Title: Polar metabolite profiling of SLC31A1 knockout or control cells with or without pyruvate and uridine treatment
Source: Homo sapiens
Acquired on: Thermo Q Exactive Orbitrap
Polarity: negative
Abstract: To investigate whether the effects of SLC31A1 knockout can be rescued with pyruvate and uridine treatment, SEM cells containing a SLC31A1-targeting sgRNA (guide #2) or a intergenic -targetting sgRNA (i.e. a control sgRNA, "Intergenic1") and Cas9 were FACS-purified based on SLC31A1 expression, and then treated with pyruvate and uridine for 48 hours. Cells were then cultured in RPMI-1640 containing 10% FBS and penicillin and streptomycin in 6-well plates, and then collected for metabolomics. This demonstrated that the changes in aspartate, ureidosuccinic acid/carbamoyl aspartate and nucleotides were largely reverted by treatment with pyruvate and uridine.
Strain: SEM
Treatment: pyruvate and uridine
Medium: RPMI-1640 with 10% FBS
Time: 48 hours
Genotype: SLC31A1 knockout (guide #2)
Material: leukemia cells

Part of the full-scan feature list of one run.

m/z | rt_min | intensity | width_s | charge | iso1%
391.053 | 11.61 | 1.2e5 | 20 | - | -
186.005 | 11.64 | 4.4e5 | 18 | - | -
231.015 | 11.64 | 2.7e5 | 17 | - | -
306.998 | 11.64 | 1.1e5 | 9 | - | -
114.020 | 11.64 | 1.0e5 | 20 | - | -
523.074 | 11.64 | 1.0e5 | 49 | - | -
112.004 | 11.64 | 7.6e4 | 11 | - | -
439.054 | 11.66 | 6.7e5 | 10 | 1 | 12
108.004 | 11.66 | 4.2e5 | 32 | - | -
365.037 | 11.66 | 3.1e5 | 15 | - | -
617.157 | 11.66 | 2.8e5 | 12 | - | -
320.063 | 11.66 | 1.8e5 | 16 | 1 | 9
438.058 | 11.66 | 1.6e5 | 8 | - | -
308.073 | 11.66 | 1.3e5 | 5 | - | -
261.073 | 11.66 | 1.2e5 | 10 | - | -
611.113 | 11.66 | 1.1e5 | 15 | - | -
115.076 | 11.66 | 8.8e4 | 21 | - | -
334.078 | 11.66 | 7.9e4 | 18 | - | -
275.016 | 11.66 | 7.8e4 | 17 | - | -
328.980 | 11.66 | 7.5e4 | 12 | - | -
293.052 | 11.68 | 4.1e5 | 18 | - | -
272.041 | 11.68 | 1.5e5 | 15 | - | -
217.036 | 11.69 | 5.4e5 | 17 | - | -
112.988 | 11.69 | 3.3e5 | 40 | - | -
308.979 | 11.69 | 2.7e5 | 20 | - | -
118.942 | 11.69 | 1.3e5 | 12 | - | -
363.057 | 11.69 | 1.1e5 | 35 | - | -
174.041 | 11.69 | 9.9e4 | 21 | - | -
313.004 | 11.71 | 6.6e5 | 46 | - | -
251.962 | 11.71 | 4.2e5 | 13 | 2 | 30
350.042 | 11.71 | 1.6e5 | 11 | - | -
512.095 | 11.71 | 1.5e5 | 12 | - | -
99.020 | 11.71 | 9.2e4 | 9 | - | -
143.035 | 11.71 | 8.0e4 | 11 | - | -
513.091 | 11.73 | 5.5e5 | 13 | 1 | 22
312.008 | 11.73 | 1.7e5 | 29 | - | -
511.075 | 11.73 | 1.6e5 | 15 | - | -
351.038 | 11.74 | 5.9e5 | 10 | - | -
504.931 | 11.74 | 5.7e5 | 14 | 1 | 21
124.017 | 11.74 | 4.0e5 | 14 | - | -
123.009 | 11.74 | 2.4e5 | 17 | - | -
391.033 | 11.74 | 1.8e5 | 28 | 1 | 19
362.051 | 11.74 | 1.6e5 | 9 | - | -
211.002 | 11.74 | 1.3e5 | 15 | - | -
161.036 | 11.74 | 1.2e5 | 57 | - | -
594.927 | 11.74 | 1.0e5 | 12 | 1 | 34
98.956 | 11.74 | 9.4e4 | 6 | - | -
539.984 | 11.74 | 8.6e4 | 9 | - | -
134.025 | 11.74 | 7.9e4 | 15 | - | -
233.030 | 11.76 | 1.9e5 | 27 | - | -
362.085 | 11.76 | 4.9e5 | 12 | - | -
318.047 | 11.76 | 2.3e5 | 37 | - | -
347.026 | 11.76 | 2.1e5 | 12 | - | -
134.047 | 11.76 | 1.1e5 | 29 | - | -
408.060 | 11.76 | 8.8e4 | 9 | - | -
153.019 | 11.76 | 8.8e4 | 8 | - | -
379.069 | 11.76 | 8.5e4 | 10 | - | -
171.988 | 11.76 | 8.2e4 | 14 | - | -
239.020 | 11.76 | 7.6e4 | 6 | - | -
392.904 | 11.76 | 7.5e4 | 17 | - | -
448.078 | 11.78 | 8.0e4 | 23 | - | -
125.024 | 11.79 | 3.0e5 | 21 | - | -
146.018 | 11.79 | 1.2e5 | 34 | - | -
215.020 | 11.79 | 1.1e5 | 9 | - | -
157.014 | 11.79 | 9.2e4 | 18 | - | -
352.042 | 11.79 | 9.1e4 | 9 | - | -
347.062 | 11.79 | 8.7e4 | 31 | - | -
151.994 | 11.82 | 1.1e6 | 8 | - | -
87.009 | 11.82 | 6.4e5 | 12 | - | -
244.046 | 11.82 | 4.7e5 | 11 | - | -
78.959 | 11.82 | 1.6e5 | 11 | - | -
290.968 | 11.82 | 1.1e5 | 9 | - | -
463.987 | 11.82 | 1.1e5 | 16 | - | -
126.986 | 11.82 | 1.0e5 | 6 | - | -
139.004 | 11.82 | 9.9e4 | 28 | - | -
491.105 | 11.82 | 9.7e4 | 29 | - | -
229.036 | 11.82 | 9.5e4 | 18 | - | -
419.084 | 11.82 | 9.2e4 | 14 | 1 | 21
197.979 | 11.84 | 1.5e6 | 15 | - | -
197.913 | 11.84 | 7.3e5 | 15 | - | -
153.945 | 11.84 | 3.1e5 | 9 | - | -
153.988 | 11.84 | 2.2e5 | 12 | - | -
119.035 | 11.84 | 2.0e5 | 134 | - | -
351.058 | 11.84 | 1.9e5 | 17 | 1 | 22
164.018 | 11.84 | 1.5e5 | 9 | - | -
305.064 | 11.84 | 1.3e5 | 8 | - | -
309.965 | 11.84 | 1.3e5 | 17 | - | -
317.052 | 11.84 | 9.1e4 | 3 | - | -
198.986 | 11.87 | 1.2e6 | 17 | - | -
212.990 | 11.87 | 4.0e5 | 12 | - | -
107.991 | 11.87 | 3.4e5 | 17 | - | -
168.984 | 11.87 | 3.2e5 | 17 | - | -
294.994 | 11.87 | 2.8e5 | 15 | - | -
167.989 | 11.87 | 2.0e5 | 11 | - | -
314.005 | 11.87 | 1.1e5 | 6 | - | -
136.994 | 11.89 | 1.4e6 | 18 | - | -
207.015 | 11.89 | 1.1e6 | 14 | - | -
135.986 | 11.89 | 9.0e5 | 17 | - | -
125.007 | 11.89 | 8.1e5 | 18 | - | -
110.991 | 11.89 | 7.1e5 | 18 | - | -
198.060 | 11.89 | 6.9e5 | 8 | - | -
335.063 | 11.89 | 4.4e5 | 82 | 1 | 18
197.909 | 11.89 | 3.9e5 | 6 | - | -
138.986 | 11.89 | 3.6e5 | 15 | - | -
449.076 | 11.89 | 3.4e5 | 21 | - | -
219.969 | 11.89 | 2.7e5 | 20 | - | -
98.490 | 11.89 | 2.4e5 | 15 | - | -
96.004 | 11.89 | 2.0e5 | 12 | - | -
126.987 | 11.89 | 1.4e5 | 15 | - | -
235.027 | 11.89 | 1.1e5 | 5 | - | -
379.033 | 11.89 | 1.1e5 | 12 | - | -
107.995 | 11.89 | 9.3e4 | 14 | - | -
458.903 | 11.89 | 9.3e4 | 20 | - | -
245.050 | 11.89 | 8.9e4 | 5 | - | -
344.978 | 11.89 | 8.4e4 | 12 | - | -
154.004 | 11.92 | 7.8e5 | 20 | - | -
75.009 | 11.92 | 5.1e5 | 190 | - | -
154.994 | 11.92 | 4.2e5 | 14 | - | -
154.006 | 11.92 | 3.1e5 | 14 | - | -
139.994 | 11.92 | 3.0e5 | 14 | - | -
198.017 | 11.92 | 2.5e5 | 12 | - | -
300.037 | 11.92 | 1.7e5 | 8 | - | -
583.117 | 11.92 | 1.6e5 | 20 | 1 | 32
293.176 | 11.92 | 1.3e5 | 5 | - | -
126.989 | 11.92 | 1.2e5 | 6 | - | -
139.004 | 11.92 | 1.2e5 | 12 | - | -
168.013 | 11.92 | 1.2e5 | 17 | - | -
171.139 | 11.92 | 1.1e5 | 351 | - | -
140.035 | 11.92 | 1.0e5 | 11 | - | -
227.202 | 11.92 | 1.0e5 | 12 | - | -
146.046 | 11.92 | 9.9e4 | 8 | - | -
78.959 | 11.92 | 8.7e4 | 6 | - | -
359.026 | 11.94 | 5.1e5 | 17 | - | -
153.991 | 11.94 | 7.0e5 | 9 | - | -
226.018 | 11.94 | 5.5e5 | 70 | - | -
156.001 | 11.94 | 4.5e5 | 18 | - | -
153.947 | 11.94 | 3.2e5 | 8 | - | -
229.959 | 11.94 | 1.6e5 | 17 | - | -
197.955 | 11.94 | 1.6e5 | 8 | - | -
161.036 | 11.94 | 1.4e5 | 29 | - | -
390.982 | 11.94 | 1.4e5 | 32 | - | -
471.100 | 11.94 | 1.3e5 | 35 | - | -
134.047 | 11.94 | 1.2e5 | 168 | - | -
153.975 | 11.94 | 1.1e5 | 6 | - | -
124.998 | 11.94 | 1.1e5 | 20 | - | -
293.998 | 11.94 | 1.1e5 | 5 | - | -
497.079 | 11.94 | 9.8e4 | 80 | 1 | 11
284.268 | 11.94 | 9.0e4 | 5 | - | -
123.056 | 11.94 | 8.4e4 | 347 | - | -
333.047 | 11.97 | 1.6e6 | 26 | - | -
338.990 | 11.97 | 4.9e5 | 15 | 1 | 7
321.047 | 11.97 | 4.1e5 | 26 | - | -
277.057 | 11.97 | 3.5e5 | 17 | 1 | 25
205.035 | 11.97 | 1.3e5 | 12 | - | -
171.103 | 11.97 | 1.2e5 | 37 | - | -
177.029 | 11.97 | 1.1e5 | 38 | - | -
112.012 | 11.97 | 1.1e5 | 18 | - | -
150.002 | 11.97 | 1.0e5 | 5 | - | -
317.051 | 11.97 | 9.4e4 | 8 | - | -
360.070 | 11.97 | 8.6e4 | 8 | - | -
360.030 | 11.97 | 8.4e4 | 12 | - | -
247.010 | 11.99 | 5.1e5 | 11 | 1 | 14
421.063 | 11.99 | 4.4e5 | 19 | 1 | 23
647.088 | 11.99 | 7.8e4 | 14 | 1 | 23
169.992 | 11.99 | 1.6e6 | 171 | - | -
453.089 | 11.99 | 8.3e5 | 35 | 1 | 19
604.071 | 11.99 | 1.6e5 | 13 | - | -
236.998 | 11.99 | 1.5e5 | 31 | - | -
78.959 | 11.99 | 1.1e5 | 5 | - | -
201.041 | 11.99 | 1.1e5 | 40 | - | -
286.920 | 11.99 | 1.0e5 | 6 | - | -
164.018 | 11.99 | 9.9e4 | 6 | - | -
138.002 | 11.99 | 9.8e4 | 69 | - | -
538.084 | 11.99 | 9.6e4 | 12 | - | -
361.041 | 11.99 | 8.9e4 | 5 | - | -
408.087 | 11.99 | 8.8e4 | 15 | - | -
322.981 | 11.99 | 8.0e4 | 17 | - | -
212.003 | 12.02 | 4.2e5 | 109 | - | -
469.084 | 12.02 | 2.6e5 | 20 | - | -
319.049 | 12.02 | 9.2e4 | 21 | - | -
539.126 | 12.02 | 7.6e4 | 17 | - | -
357.047 | 12.05 | 1.1e5 | 23 | 1 | 11
274.057 | 12.05 | 9.5e4 | 13 | - | -
115.040 | 12.05 | 8.9e4 | 342 | - | -
493.063 | 12.05 | 8.7e4 | 17 | - | -
351.012 | 12.05 | 7.7e4 | 11 | - | -
84.009 | 12.05 | 7.6e4 | 11 | - | -
170.995 | 12.07 | 1.2e5 | 61 | - | -
189.021 | 12.07 | 1.2e5 | 14 | - | -
78.959 | 12.07 | 1.1e5 | 11 | - | -
171.988 | 12.07 | 8.9e4 | 25 | - | -
204.999 | 12.07 | 8.4e4 | 8 | - | -
322.050 | 12.07 | 8.4e4 | 14 | - | -
481.978 | 12.09 | 4.7e5 | 17 | - | -
362.042 | 12.10 | 4.2e5 | 21 | - | -
197.979 | 12.10 | 4.1e5 | 9 | - | -
287.041 | 12.10 | 2.1e5 | 23 | - | -
503.947 | 12.10 | 1.5e5 | 17 | - | -
301.021 | 12.10 | 1.3e5 | 16 | - | -
154.006 | 12.10 | 1.3e5 | 17 | - | -
146.025 | 12.10 | 1.2e5 | 343 | - | -
114.020 | 12.10 | 1.0e5 | 345 | - | -
153.019 | 12.10 | 8.9e4 | 117 | - | -
171.030 | 12.10 | 8.5e4 | 29 | - | -
337.059 | 12.10 | 7.7e4 | 17 | - | -
263.041 | 12.12 | 2.2e5 | 23 | - | -
251.470 | 12.12 | 2.1e5 | 14 | - | -
127.999 | 12.12 | 1.1e5 | 80 | - | -
485.023 | 12.12 | 9.7e4 | 6 | 1 | 17
461.058 | 12.14 | 9.3e5 | 16 | - | -
237.025 | 12.14 | 2.0e5 | 13 | - | -
173.009 | 12.15 | 1.5e6 | 17 | 1 | 8
257.982 | 12.15 | 1.5e5 | 4 | - | -
153.946 | 12.15 | 1.2e5 | 14 | - | -
379.032 | 12.15 | 9.4e4 | 5 | - | -
304.079 | 12.17 | 3.3e5 | 11 | - | -
462.061 | 12.17 | 1.9e5 | 17 | - | -
219.051 | 12.17 | 1.2e5 | 25 | - | -
363.057 | 12.17 | 1.1e5 | 34 | - | -
154.050 | 12.17 | 9.7e4 | 15 | - | -
288.036 | 12.17 | 9.3e4 | 14 | - | -
339.058 | 12.20 | 8.3e5 | 18 | 1 | 12
257.031 | 12.20 | 3.7e5 | 16 | 1 | 15
267.072 | 12.20 | 2.5e5 | 17 | 1 | 15
559.098 | 12.20 | 1.2e5 | 15 | 1 | 25
439.074 | 12.20 | 1.1e5 | 23 | 1 | 13
385.063 | 12.20 | 9.1e4 | 11 | - | -
165.067 | 12.20 | 7.7e4 | 20 | - | -
286.068 | 12.20 | 7.5e4 | 12 | - | -
259.046 | 12.22 | 6.2e5 | 21 | 1 | 9
421.044 | 12.22 | 3.7e5 | 12 | 1 | 20
247.046 | 12.22 | 1.4e5 | 21 | - | -
420.048 | 12.22 | 9.8e4 | 15 | - | -
116.983 | 12.25 | 1.1e6 | 8 | - | -
251.041 | 12.25 | 8.5e4 | 21 | - | -
345.047 | 12.25 | 8.4e4 | 25 | - | -
535.094 | 12.25 | 7.6e4 | 49 | - | -
307.031 | 12.28 | 5.2e5 | 12 | 1 | 14
291.036 | 12.28 | 2.9e5 | 48 | - | -
71.014 | 12.28 | 1.9e5 | 9 | - | -
145.051 | 12.28 | 1.0e5 | 63 | - | -
389.074 | 12.28 | 8.8e4 | 25 | - | -
112.999 | 12.28 | 7.6e4 | 336 | - | -
378.049 | 12.30 | 3.0e5 | 28 | 1 | 31
449.058 | 12.30 | 2.1e5 | 66 | - | -
431.048 | 12.30 | 1.8e5 | 20 | 1 | 20
199.008 | 12.30 | 1.4e5 | 63 | - | -
126.020 | 12.30 | 1.4e5 | 348 | - | -
599.112 | 12.30 | 1.2e5 | 17 | 1 | 18
115.076 | 12.30 | 9.8e4 | 348 | - | -
377.053 | 12.30 | 9.6e4 | 12 | - | -
533.079 | 12.32 | 1.5e5 | 25 | - | -
141.019 | 12.33 | 2.1e5 | 40 | - | -
403.053 | 12.33 | 1.6e5 | 22 | 1 | 20
507.100 | 12.33 | 8.5e4 | 52 | - | -
611.114 | 12.33 | 8.5e4 | 20 | 1 | 29
99.009 | 12.35 | 6.4e5 | 307 | - | -
241.036 | 12.35 | 8.4e4 | 49 | - | -
198.004 | 12.38 | 1.4e6 | 71 | - | -
147.030 | 12.38 | 8.3e5 | 151 | - | -
383.047 | 12.38 | 2.7e5 | 24 | 1 | 18
71.014 | 12.38 | 1.8e5 | 325 | - | -
565.105 | 12.38 | 1.3e5 | 47 | 1 | 30
131.035 | 12.38 | 1.2e5 | 342 | - | -
467.069 | 12.38 | 1.1e5 | 22 | - | -
422.089 | 12.38 | 9.7e4 | 11 | - | -
312.037 | 12.40 | 4.5e5 | 17 | 1 | 14
463.075 | 12.40 | 9.5e4 | 15 | 1 | 19
317.016 | 12.40 | 7.7e4 | 24 | - | -
249.025 | 12.42 | 2.0e5 | 14 | 1 | 15
371.026 | 12.42 | 2.0e5 | 19 | - | -
405.068 | 12.43 | 1.7e5 | 54 | - | -
341.073 | 12.43 | 1.7e5 | 15 | 1 | 20
307.989 | 12.45 | 8.9e4 | 5 | - | -
216.015 | 12.45 | 1.2e6 | 25 | - | -
257.982 | 12.45 | 4.0e5 | 3 | - | -
197.978 | 12.45 | 1.2e5 | 6 | - | -
317.052 | 12.45 | 1.1e5 | 25 | - | -
199.171 | 12.45 | 9.4e4 | 343 | - | -
153.991 | 12.48 | 1.1e5 | 37 | - | -
261.025 | 12.51 | 4.4e5 | 32 | - | -
451.074 | 12.51 | 3.0e5 | 54 | - | -
427.054 | 12.51 | 3.0e5 | 37 | 1 | 17
217.019 | 12.51 | 9.3e4 | 18 | - | -
172.025 | 12.53 | 3.9e5 | 28 | - | -
391.053 | 12.55 | 1.4e5 | 35 | - | -
426.058 | 12.55 | 7.5e4 | 18 | - | -
87.009 | 12.56 | 5.1e5 | 136 | - | -
387.058 | 12.56 | 2.6e5 | 18 | 1 | 17
112.988 | 12.56 | 2.5e5 | 28 | - | -
361.042 | 12.58 | 5.7e5 | 14 | - | -
229.977 | 12.58 | 2.6e5 | 90 | - | -
353.037 | 12.61 | 3.3e5 | 12 | 1 | 17
381.031 | 12.61 | 1.8e5 | 14 | - | -
185.987 | 12.61 | 1.7e5 | 94 | - | -
309.047 | 12.61 | 1.6e5 | 28 | - | -
391.032 | 12.61 | 8.2e4 | 14 | - | -
289.020 | 12.63 | 1.9e5 | 19 | 1 | 15
477.069 | 12.63 | 9.3e4 | 15 | - | -
505.064 | 12.63 | 8.0e4 | 13 | - | -
285.026 | 12.65 | 1.6e5 | 17 | - | -
349.031 | 12.66 | 3.1e5 | 15 | - | -
515.090 | 12.66 | 2.8e5 | 34 | 1 | 22
579.029 | 12.66 | 2.1e5 | 13 | 1 | 17
185.009 | 12.66 | 1.6e5 | 23 | - | -
567.124 | 12.66 | 9.3e4 | 18 | - | -
495.081 | 12.66 | 8.8e4 | 23 | 1 | 19
166.999 | 12.66 | 8.3e4 | 22 | - | -
369.009 | 12.71 | 1.3e5 | 14 | - | -
348.030 | 12.71 | 1.4e6 | 17 | - | -
187.966 | 12.71 | 4.3e5 | 14 | - | -
143.976 | 12.71 | 2.2e5 | 15 | - | -
231.051 | 12.73 | 1.2e5 | 20 | - | -
189.041 | 12.76 | 1.1e5 | 37 | - | -
162.894 | 12.76 | 9.8e4 | 40 | - | -
231.015 | 12.79 | 7.9e5 | 14 | 1 | 10
159.030 | 12.79 | 6.7e5 | 15 | - | -
245.030 | 12.79 | 3.3e5 | 17 | - | -
345.059 | 12.79 | 1.2e5 | 13 | 1 | 18
240.871 | 12.79 | 8.7e4 | 18 | - | -
169.015 | 12.81 | 6.4e5 | 19 | 1 | 8
187.025 | 12.81 | 2.6e5 | 20 | - | -
397.043 | 12.81 | 8.6e4 | 24 | - | -
303.036 | 12.84 | 3.1e5 | 32 | 1 | 14
219.015 | 12.87 | 2.6e5 | 28 | - | -
157.014 | 12.87 | 2.3e5 | 25 | - | -
537.104 | 12.87 | 2.1e5 | 15 | 1 | 18
215.998 | 12.87 | 9.6e4 | 15 | - | -
124.988 | 12.89 | 9.2e4 | 23 | - | -
581.101 | 12.89 | 8.1e4 | 43 | - | -
477.090 | 12.89 | 7.9e4 | 18 | 1 | 26
349.042 | 12.92 | 2.6e5 | 39 | 1 | 18
73.030 | 12.92 | 1.9e5 | 22 | - | -
379.033 | 12.92 | 1.3e5 | 15 | - | -
379.016 | 12.92 | 1.1e5 | 11 | - | -
297.047 | 12.94 | 1.0e5 | 22 | 1 | 8
101.024 | 12.94 | 8.3e5 | 19 | 1 | 4
210.986 | 12.97 | 1.5e5 | 17 | - | -
338.045 | 12.99 | 4.4e5 | 25 | 1 | 25
307.031 | 13.07 | 5.9e5 | 15 | 1 | 12
112.988 | 13.07 | 2.6e5 | 9 | - | -
365.037 | 13.07 | 1.9e5 | 15 | - | -
659.094 | 13.07 | 1.8e5 | 12 | 1 | 23
493.064 | 13.07 | 1.2e5 | 31 | - | -
293.052 | 13.07 | 1.2e5 | 24 | - | -
292.978 | 13.09 | 1.5e5 | 16 | 1 | 7
370.956 | 13.09 | 1.2e5 | 20 | 1 | 11
140.983 | 13.10 | 1.5e5 | 14 | - | -
72.993 | 13.10 | 1.2e5 | 23 | - | -
367.053 | 13.15 | 2.5e5 | 28 | - | -
343.031 | 13.15 | 1.1e5 | 20 | - | -
146.018 | 13.15 | 1.0e5 | 68 | - | -
319.031 | 13.23 | 5.2e5 | 23 | 1 | 13
387.058 | 13.23 | 2.1e5 | 17 | 1 | 20
265.020 | 13.23 | 8.6e4 | 17 | - | -
373.042 | 13.25 | 2.3e5 | 19 | - | -
420.051 | 13.25 | 8.9e4 | 18 | - | -
345.059 | 13.30 | 1.3e5 | 14 | - | -
419.047 | 13.30 | 4.7e5 | 22 | - | -
487.073 | 13.30 | 1.1e5 | 16 | - | -
240.052 | 13.33 | 6.7e5 | 11 | 1 | 10
289.020 | 13.33 | 3.8e5 | 16 | - | -
110.025 | 13.33 | 3.6e5 | 458 | - | -
112.988 | 13.33 | 2.5e5 | 12 | - | -
159.528 | 13.33 | 1.9e5 | 15 | - | -
663.117 | 13.33 | 1.2e5 | 8 | 1 | 27
146.046 | 13.33 | 1.0e5 | 25 | - | -
284.042 | 13.33 | 8.5e4 | 10 | - | -
424.036 | 13.33 | 8.3e4 | 10 | 1 | 31
342.045 | 13.36 | 5.6e5 | 13 | - | -
216.052 | 13.36 | 2.3e5 | 12 | - | -
355.053 | 13.36 | 1.3e5 | 10 | - | -
172.062 | 13.36 | 1.0e5 | 11 | - | -
433.063 | 13.38 | 1.9e5 | 64 | - | -
197.010 | 13.38 | 2.6e5 | 32 | - | -
437.058 | 13.38 | 2.1e5 | 17 | - | -
364.028 | 13.38 | 1.2e5 | 12 | - | -
275.041 | 13.40 | 1.5e6 | 16 | 1 | 12
286.021 | 13.40 | 9.1e4 | 12 | - | -
435.079 | 13.41 | 2.7e5 | 73 | - | -
479.069 | 13.41 | 2.4e5 | 37 | - | -
227.020 | 13.43 | 1.9e5 | 36 | - | -
331.031 | 13.53 | 3.5e5 | 71 | - | -
273.025 | 13.53 | 2.1e5 | 20 | - | -
259.010 | 13.64 | 1.9e5 | 18 | - | -
370.042 | 13.64 | 7.8e4 | 17 | - | -
112.988 | 13.66 | 2.4e5 | 31 | - | -
393.032 | 13.66 | 1.3e5 | 17 | - | -
285.026 | 13.69 | 2.3e5 | 19 | 1 | 13
395.048 | 13.74 | 8.4e4 | 20 | - | -
336.058 | 13.77 | 8.5e4 | 14 | - | -
271.010 | 13.79 | 2.1e5 | 15 | 1 | 10
359.063 | 13.82 | 1.1e5 | 26 | 1 | 17
541.068 | 13.90 | 1.6e5 | 16 | 1 | 22
275.041 | 13.92 | 8.3e5 | 12 | 1 | 10
169.014 | 13.92 | 1.9e5 | 17 | - | -
214.000 | 14.05 | 4.4e5 | 93 | 1 | 9
116.929 | 14.05 | 3.1e5 | 63 | - | -
170.010 | 14.05 | 1.6e5 | 129 | - | -
235.079 | 14.05 | 8.8e4 | 31 | - | -
